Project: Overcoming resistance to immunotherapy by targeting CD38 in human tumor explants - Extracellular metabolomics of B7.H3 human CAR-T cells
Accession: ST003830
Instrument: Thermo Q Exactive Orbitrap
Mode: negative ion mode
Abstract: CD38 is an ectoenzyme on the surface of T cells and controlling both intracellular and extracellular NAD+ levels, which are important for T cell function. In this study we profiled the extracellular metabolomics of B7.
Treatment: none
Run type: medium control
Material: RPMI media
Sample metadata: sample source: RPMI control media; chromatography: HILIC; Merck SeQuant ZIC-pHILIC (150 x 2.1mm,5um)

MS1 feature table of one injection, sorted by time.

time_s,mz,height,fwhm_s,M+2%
133,154.087,3.6e5,9,-
133,178.051,3.5e5,15,-
133,188.083,3.0e5,7,-
133,235.036,3.0e5,15,-
133,105.960,2.8e5,5,-
133,231.088,2.8e5,9,-
133,241.144,2.7e5,8,-
133,238.108,2.6e5,7,-
133,194.118,2.6e5,5,-
133,467.655,2.6e5,8,-
134,132.056,2.6e6,5,-
134,145.052,1.7e6,5,-
134,121.052,1.6e6,6,-
134,171.067,1.5e6,5,-
134,159.067,1.2e6,5,-
134,148.051,1.2e6,5,-
134,157.052,1.1e6,5,-
134,163.062,9.7e5,5,-
134,175.062,9.2e5,7,-
134,133.052,9.2e5,6,-
134,122.036,8.8e5,5,-
134,120.056,8.4e5,5,-
134,147.067,8.1e5,5,-
134,130.041,7.7e5,7,-
134,118.041,7.5e5,6,-
134,134.036,7.1e5,9,-
134,136.052,6.9e5,8,-
134,173.083,6.7e5,7,-
134,198.078,6.6e5,3,-
134,186.078,6.5e5,5,-
134,150.067,6.3e5,5,-
134,207.012,6.3e5,12,-
134,162.067,6.1e5,7,-
134,178.062,5.9e5,9,-
134,189.078,5.8e5,3,-
134,202.073,5.5e5,7,-
134,200.093,5.0e5,8,-
134,588.177,4.8e5,10,-
134,236.092,4.8e5,10,-
134,201.078,4.4e5,6,-
134,187.062,4.4e5,7,-
134,160.051,4.3e5,10,-
134,185.082,4.3e5,8,-
134,210.078,4.0e5,5,-
134,237.088,3.8e5,13,-
134,228.089,3.3e5,5,-
134,571.150,2.8e5,13,-
135,149.061,7.0e5,21,-
135,474.077,3.3e5,7,-
135,135.045,2.9e5,44,-
135,441.060,2.8e5,5,-
136,407.076,1.1e6,8,-
136,213.070,2.9e5,9,-
136,561.147,2.8e5,10,-
137,391.081,9.8e5,9,-
137,199.024,2.8e5,15,-
139,226.018,1.5e6,9,-
139,184.098,4.0e5,29,-
140,138.056,6.3e5,16,-
140,122.025,4.5e5,30,-
140,202.108,4.3e5,30,-
140,181.098,2.9e5,14,-
140,108.045,2.6e5,35,-
140,93.034,2.6e5,70,-
141,107.061,2.3e6,14,-
141,253.046,1.7e6,23,-
141,144.045,9.2e5,10,-
141,259.033,8.4e5,23,-
141,115.003,3.5e5,16,-
142,475.110,2.8e6,22,-
142,167.046,1.0e6,23,-
142,491.105,9.5e5,21,-
142,136.053,6.3e5,23,-
142,275.067,3.0e5,39,-
143,283.039,2.7e5,16,-
144,150.043,1.5e6,23,-
144,123.045,6.4e5,9,-
144,145.014,5.2e5,14,-
144,152.035,4.9e5,20,-
144,135.049,3.2e5,23,-
144,213.963,3.0e5,10,-
145,112.985,1.8e6,13,-
145,476.114,6.3e5,20,-
145,135.063,3.7e5,24,-
147,199.007,1.4e6,15,-
148,135.052,5.6e5,17,-
149,172.958,2.6e6,7,-
149,145.052,2.4e6,5,-
149,121.052,2.2e6,5,-
149,109.040,2.1e6,6,-
149,163.062,2.1e6,5,-
149,148.051,1.8e6,5,-
149,171.067,1.5e6,5,-
149,131.036,1.4e6,5,-
149,232.924,1.4e6,6,-
149,100.985,1.3e6,245,-
149,122.036,1.2e6,6,-
149,136.051,1.1e6,5,-
149,157.052,1.1e6,5,-
149,134.036,1.1e6,5,-
